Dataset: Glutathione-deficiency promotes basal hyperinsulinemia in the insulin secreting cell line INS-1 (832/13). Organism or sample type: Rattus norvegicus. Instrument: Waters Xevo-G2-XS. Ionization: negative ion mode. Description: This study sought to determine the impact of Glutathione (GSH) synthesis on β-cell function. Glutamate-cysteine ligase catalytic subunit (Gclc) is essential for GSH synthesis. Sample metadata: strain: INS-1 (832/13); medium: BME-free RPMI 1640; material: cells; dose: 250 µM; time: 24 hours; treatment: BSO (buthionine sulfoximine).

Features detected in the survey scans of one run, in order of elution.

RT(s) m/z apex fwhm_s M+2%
31 211.005 1.5e4 1 -
31 814.574 1.3e4 2 -
31 392.040 1.3e4 1 -
31 709.431 1.2e4 3 -
31 645.389 1.1e4 1 -
31 781.473 9.9e3 2 -
31 641.092 7.4e3 3 -
31 419.352 6.2e3 1 -
31 660.311 6.0e3 3 -
31 315.075 5.1e3 2 -
31 357.014 5.1e3 2 -
31 84.949 6.6e4 3 -
31 211.132 3.6e4 1 -
31 372.157 2.5e4 4 -
31 852.554 2.2e4 2 -
31 361.179 1.8e4 3 -
31 617.355 1.6e4 3 -
31 357.151 1.1e4 4 -
31 612.329 7.4e3 3 -
31 291.198 6.6e3 3 -
31 644.318 6.6e3 3 -
31 386.138 6.2e3 4 -
31 580.338 5.9e3 2 -
31 830.569 5.1e4 2 18
31 149.009 4.6e4 2 -
31 396.227 4.0e4 2 -
31 828.554 3.9e4 2 -
31 191.105 3.5e4 2 -
31 826.540 2.8e4 2 -
31 854.566 2.7e4 2 -
31 395.242 2.7e4 2 -
31 434.265 2.2e4 2 -
31 299.026 1.6e4 4 -
31 381.114 1.5e4 3 -
31 357.147 1.1e4 5 -
31 282.075 7.9e3 4 -
31 139.006 6.0e3 2 -
32 355.194 6.7e4 2 -
32 311.297 6.4e4 2 -
32 359.164 4.0e4 3 -
32 534.486 4.0e4 2 -
32 599.360 3.4e4 2 -
32 349.144 1.7e4 3 -
32 248.973 1.6e4 9 -
32 259.109 1.4e4 2 -
32 523.291 1.3e4 3 -
32 802.538 1.2e4 2 -
32 363.159 1.1e4 3 -
32 406.162 8.7e3 3 -
33 481.299 2.8e4 2 -
33 729.537 2.1e4 1 -
33 459.316 1.8e4 4 -
33 485.374 1.4e4 1 -
33 490.257 1.3e4 2 -
33 463.379 1.3e4 2 -
33 246.007 1.1e4 3 -
33 379.282 1.0e4 1 -
33 134.046 1.0e4 4 -
33 275.168 8.9e3 4 -
33 471.230 6.3e3 3 -
33 256.525 6.0e4 1 -
33 269.246 4.1e4 3 -
33 206.028 3.3e4 1 -
33 561.485 2.7e4 1 -
33 207.138 2.3e4 5 -
33 323.221 2.3e4 2 -
33 367.356 2.1e4 3 -
33 483.310 1.6e4 2 -
33 391.237 1.6e4 2 -
33 701.503 1.5e4 2 -
33 96.959 1.5e4 4 -
33 124.990 1.4e4 2 -
33 295.263 1.2e4 2 -
33 429.220 7.5e3 2 -
33 181.023 7.3e3 8 -
33 523.282 6.1e3 4 -
33 667.535 6.1e3 2 -
33 307.262 5.5e3 2 -
33 533.454 5.4e3 2 -
33 269.249 4.1e4 4 -
33 337.193 3.5e4 2 -
33 463.273 3.4e4 3 -
33 211.097 3.4e4 3 -
33 237.090 3.2e4 4 -
33 241.216 3.1e4 3 -
33 597.391 2.8e4 2 -
33 431.282 2.6e4 2 -
33 366.171 2.3e4 1 -
33 167.106 2.0e4 2 -
33 325.312 2.0e4 1 -
33 319.226 1.6e4 2 -
33 253.217 1.4e4 3 -
33 423.382 1.2e4 2 -
33 449.252 1.2e4 3 -
33 266.080 8.8e3 7 -
33 188.985 8.4e3 2 -
33 401.233 8.2e3 2 -
33 837.539 8.0e3 2 -
33 169.086 7.0e3 2 -
33 125.095 6.4e3 2 -
34 511.354 3.8e4 2 -
34 435.240 3.7e4 2 20
34 154.063 2.8e4 1 -
34 811.524 2.0e4 2 -
34 300.088 1.8e4 1 -
34 279.231 1.8e4 2 -
34 397.108 1.5e4 2 -
34 182.056 1.0e4 1 -
34 139.039 8.4e3 1 -
34 477.287 8.3e3 4 -
34 501.317 8.3e3 2 -
34 373.198 6.2e3 1 -
34 615.351 4.9e4 1 -
34 269.128 2.3e4 2 -
34 165.040 2.1e4 1 -
34 235.074 1.7e4 4 -
34 381.338 1.5e4 2 -
34 593.161 1.4e4 2 -
34 272.096 1.2e4 2 -
34 797.511 1.1e4 3 -
34 439.238 9.6e3 2 -
34 496.248 7.9e3 4 -
34 170.026 5.3e3 1 -
34 457.248 2.9e4 2 -
34 196.025 2.8e4 2 -
34 653.302 1.7e4 1 -
34 251.201 1.4e4 2 -
34 254.905 1.2e4 3 -
34 193.086 1.1e4 2 -
34 194.938 8.4e3 3 -
34 317.247 6.9e3 2 -
34 565.312 6.2e3 2 -
34 176.927 5.6e3 3 -
34 168.031 5.0e3 1 -
34 233.047 5.2e4 2 -
34 138.019 4.8e4 2 -
34 144.045 4.3e4 2 -
34 467.215 3.7e4 3 -
34 313.149 3.7e4 2 7
34 613.336 3.2e4 2 -
34 136.016 1.7e4 2 -
34 105.016 1.3e4 1 -
34 219.029 9.9e3 1 -
34 331.041 6.4e3 2 -
34 783.493 6.3e3 2 -
34 202.054 6.2e3 2 -
35 415.251 5.3e4 2 -
35 154.946 3.7e4 3 -
35 429.079 3.7e4 1 -
35 172.957 3.0e4 3 -
35 119.975 3.0e4 4 -
35 493.229 1.8e4 2 -
35 501.135 1.8e4 2 -
35 135.044 1.7e4 2 -
35 196.994 1.4e4 2 -
35 76.969 1.3e4 3 -
35 423.264 1.2e4 1 -
35 212.223 1.2e4 3 -
35 119.016 9.5e3 3 -
35 178.032 9.2e3 1 -
35 209.990 8.3e3 2 -
35 769.478 7.4e3 2 -
35 321.239 6.4e3 2 -
35 515.212 6.4e3 1 -
35 595.173 5.8e3 3 -
35 314.872 5.6e3 2 -
35 303.232 3.5e4 2 -
35 185.154 2.7e4 2 -
35 94.979 2.7e4 4 -
35 232.925 2.2e4 3 -
35 150.000 1.6e4 1 -
35 295.226 1.2e4 3 -
35 256.962 6.9e3 3 -
35 389.339 5.7e3 1 -
35 225.080 5.2e3 1 -
35 353.198 5.2e3 6 -
35 370.167 5.0e3 4 -
35 305.082 2.6e4 2 -
35 469.309 2.4e4 2 -
35 110.974 1.8e4 2 -
35 461.248 7.3e3 2 -
35 214.913 5.5e3 3 -
36 474.362 8.2e4 2 -
36 185.026 7.2e4 2 4
36 153.981 2.7e4 2 -
36 1042.715 7.4e3 2 -
36 458.331 7.3e3 1 -
36 460.342 6.8e3 1 -
36 249.151 3.2e4 3 -
36 434.235 2.6e4 1 -
36 440.282 1.9e4 2 -
36 442.298 1.8e4 1 -
36 464.281 1.7e4 2 -
36 499.309 1.5e4 3 -
36 466.298 1.5e4 2 -
36 462.265 1.4e4 2 -
36 531.305 9.2e3 1 -
36 529.292 8.2e3 1 -
36 416.282 8.2e4 2 -
36 371.060 5.1e4 2 -
